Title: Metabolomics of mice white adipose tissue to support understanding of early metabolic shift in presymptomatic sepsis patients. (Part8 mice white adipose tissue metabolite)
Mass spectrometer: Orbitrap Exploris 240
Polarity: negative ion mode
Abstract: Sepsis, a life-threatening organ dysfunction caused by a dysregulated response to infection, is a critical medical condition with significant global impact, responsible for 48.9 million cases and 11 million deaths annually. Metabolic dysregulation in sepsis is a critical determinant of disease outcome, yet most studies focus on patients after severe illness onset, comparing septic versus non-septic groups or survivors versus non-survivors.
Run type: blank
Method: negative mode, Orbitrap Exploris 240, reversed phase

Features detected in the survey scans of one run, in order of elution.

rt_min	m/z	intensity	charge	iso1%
0.03	334.824	7.8e4	-	-
0.03	326.792	7.0e4	-	-
0.06	234.924	6.9e4	-	-
0.08	276.874	2.7e4	-	-
0.10	219.952	7.2e4	-	-
0.10	185.947	2.9e4	-	-
0.10	673.705	2.7e4	-	-
0.11	150.983	1.0e5	-	-
0.11	102.934	8.7e4	-	-
0.12	131.951	5.1e4	-	-
0.12	87.925	4.0e4	-	-
0.13	274.859	8.4e4	-	-
0.13	654.720	5.2e4	-	-
0.13	500.785	3.9e4	-	-
0.15	102.934	1.1e5	-	-
0.15	236.930	1.0e5	-	-
0.15	611.718	7.7e4	-	-
0.15	232.931	7.4e4	-	-
0.15	207.919	6.9e4	-	-
0.15	188.942	5.9e4	-	-
0.15	509.797	3.8e4	-	-
0.15	149.887	3.2e4	-	-
0.15	148.943	2.7e4	-	-
0.15	101.952	2.4e4	-	-
0.16	482.790	8.9e4	1	32
0.16	334.880	5.8e4	-	-
0.16	100.953	5.1e4	-	-
0.16	316.870	4.9e4	-	-
0.16	420.790	4.1e4	-	-
0.16	339.838	3.4e4	-	-
0.16	464.796	3.1e4	-	-
0.16	320.865	3.1e4	-	-
0.16	421.796	2.9e4	-	-
0.16	165.937	2.8e4	-	-
0.16	539.787	2.5e4	-	-
0.17	182.897	1.2e5	-	-
0.17	349.868	1.1e5	-	-
0.17	362.875	9.1e4	1	27
0.17	188.933	8.8e4	-	-
0.17	334.864	8.6e4	-	-
0.17	554.720	8.4e4	1	35
0.17	335.862	7.0e4	-	-
0.17	262.858	6.3e4	-	-
0.17	498.785	6.1e4	-	-
0.17	153.900	5.6e4	-	-
0.17	316.801	5.2e4	-	-
0.17	104.929	4.3e4	-	-
0.17	321.872	4.3e4	-	-
0.17	123.911	4.2e4	-	-
0.17	538.747	4.0e4	-	-
0.17	142.897	3.9e4	-	-
0.17	229.937	3.8e4	-	-
0.17	292.869	3.7e4	-	-
0.17	646.687	3.6e4	-	-
0.17	159.916	3.3e4	-	-
0.17	322.879	3.3e4	-	-
0.17	486.786	3.3e4	-	-
0.17	300.832	2.9e4	-	-
0.17	451.808	2.9e4	-	-
0.17	558.717	2.8e4	-	-
0.17	294.869	2.7e4	-	-
0.17	144.894	2.7e4	-	-
0.17	134.915	2.5e4	-	-
0.17	318.867	2.4e4	-	-
0.18	145.941	9.5e4	-	-
0.18	453.786	9.0e4	-	-
0.18	184.957	6.9e4	-	-
0.18	148.919	6.0e4	-	-
0.18	280.869	4.5e4	-	-
0.18	476.818	4.0e4	-	-
0.18	447.815	3.4e4	-	-
0.18	108.936	3.1e4	-	-
0.18	305.860	2.8e4	-	-
0.19	301.885	2.6e4	-	-
0.19	478.817	2.6e4	-	-
0.20	100.905	1.2e5	-	-
0.20	121.913	7.6e4	-	-
0.20	298.835	6.2e4	-	-
0.20	340.854	5.5e4	-	-
0.20	455.786	4.5e4	-	-
0.20	599.718	3.3e4	-	-
0.20	328.894	3.3e4	-	-
0.20	180.879	3.2e4	-	-
0.20	343.870	2.9e4	-	-
0.20	196.805	2.9e4	-	-
0.20	324.835	2.8e4	-	-
0.20	566.721	2.6e4	-	-
0.20	601.689	2.4e4	-	-
0.22	138.860	7.9e4	-	-
0.22	346.865	5.7e4	-	-
0.22	163.929	5.4e4	-	-
0.22	270.866	5.1e4	-	-
0.22	252.830	4.9e4	-	-
0.22	168.946	3.1e4	-	-
0.22	235.910	2.5e4	-	-
0.22	521.774	2.4e4	-	-
0.23	330.887	7.3e4	-	-
0.23	161.885	5.0e4	-	-
0.23	147.942	4.1e4	-	-
0.23	198.803	3.7e4	-	-
0.24	196.941	1.1e5	-	-
0.24	416.797	9.4e4	-	-
0.24	128.878	8.2e4	-	-
0.24	210.884	6.4e4	-	-
0.24	197.890	6.4e4	-	-
0.24	484.789	5.7e4	-	-
0.24	408.789	4.7e4	-	-
0.24	257.768	2.8e4	-	-
0.24	361.857	2.5e4	-	-
0.25	230.766	1.1e5	-	-
0.25	212.882	4.8e4	-	-
0.25	255.770	4.7e4	-	-
0.25	169.945	4.2e4	-	-
0.25	253.773	3.2e4	-	-
0.25	152.951	2.3e4	-	-
0.26	236.759	5.9e4	-	-
0.26	142.947	5.4e4	-	-
0.26	263.866	4.5e4	-	-
0.26	492.794	3.5e4	-	-
0.26	287.089	2.7e4	-	-
0.26	460.799	2.3e4	-	-
0.27	200.933	7.4e4	-	-
0.27	562.728	3.4e4	1	51
0.30	334.838	1.1e5	-	-
0.30	199.936	8.4e4	-	-
0.30	342.871	4.2e4	-	-
0.30	260.838	3.5e4	-	-
0.30	318.798	2.8e4	-	-
0.31	178.880	8.1e4	-	-
0.31	336.835	4.7e4	-	-
0.31	172.938	4.3e4	-	-
0.31	418.796	3.6e4	-	-
0.31	188.908	3.1e4	-	-
0.31	200.940	2.4e4	-	-
0.33	459.799	3.4e4	-	-
0.34	387.794	3.3e4	-	-
0.36	564.727	2.7e4	-	-
0.36	208.934	2.7e4	-	-
0.37	197.940	1.0e5	-	-
0.38	383.852	2.9e4	-	-
0.38	171.941	2.9e4	-	-
0.40	215.926	4.1e4	-	-
0.40	424.805	2.7e4	-	-
0.40	543.803	2.6e4	-	-
0.44	533.775	2.6e4	-	-
0.45	189.858	3.7e4	-	-
0.48	126.952	2.7e4	-	-
0.49	161.926	4.6e4	-	-
0.54	107.907	2.9e4	-	-
0.57	278.874	2.3e4	-	-
0.58	315.864	1.0e5	-	-
0.60	208.934	2.4e4	-	-
0.63	247.885	2.5e4	-	-
0.64	463.794	1.1e5	-	-
0.64	102.934	8.9e4	-	-
0.66	208.934	2.5e4	-	-
0.67	320.864	3.0e4	-	-
0.68	224.921	2.6e4	-	-
0.68	228.897	2.6e4	-	-
0.69	158.908	4.7e4	-	-
0.69	267.887	2.8e4	-	-
0.70	117.936	4.4e4	-	-
0.78	151.897	4.2e4	-	-
0.80	242.888	5.6e4	-	-
0.80	171.904	3.2e4	-	-
0.80	208.934	2.6e4	-	-
0.81	141.913	5.5e4	-	-
0.84	303.913	6.0e4	-	-
0.84	145.941	5.8e4	-	-
0.85	103.920	5.7e4	-	-
0.85	218.868	2.8e4	-	-
0.85	295.882	2.8e4	-	-
0.86	238.875	9.8e4	-	-
0.90	352.853	6.8e4	-	-
0.90	539.788	2.5e4	-	-
0.90	299.919	2.4e4	-	-
0.91	248.904	8.2e4	-	-
0.91	181.907	2.8e4	-	-
0.92	148.879	8.3e4	-	-
0.95	252.916	7.2e4	-	-
0.96	275.919	7.3e4	-	-
0.97	293.885	7.4e4	-	-
0.99	265.890	7.8e4	-	-
0.99	246.965	5.1e4	-	-
0.99	150.876	3.5e4	-	-
1.00	240.872	4.1e4	-	-
1.01	365.884	6.5e4	-	-
1.01	466.817	5.8e4	-	-
1.01	178.949	5.5e4	-	-
1.01	450.844	4.9e4	-	-
1.01	322.887	4.1e4	-	-
1.01	437.814	3.6e4	-	-
1.01	310.857	3.4e4	-	-
1.01	328.894	3.3e4	-	-
1.01	482.812	2.6e4	-	-
1.01	332.796	2.6e4	-	-
1.02	85.947	9.9e4	-	-
1.02	119.908	9.1e4	-	-
1.02	220.909	7.0e4	-	-
1.02	130.936	4.1e4	-	-
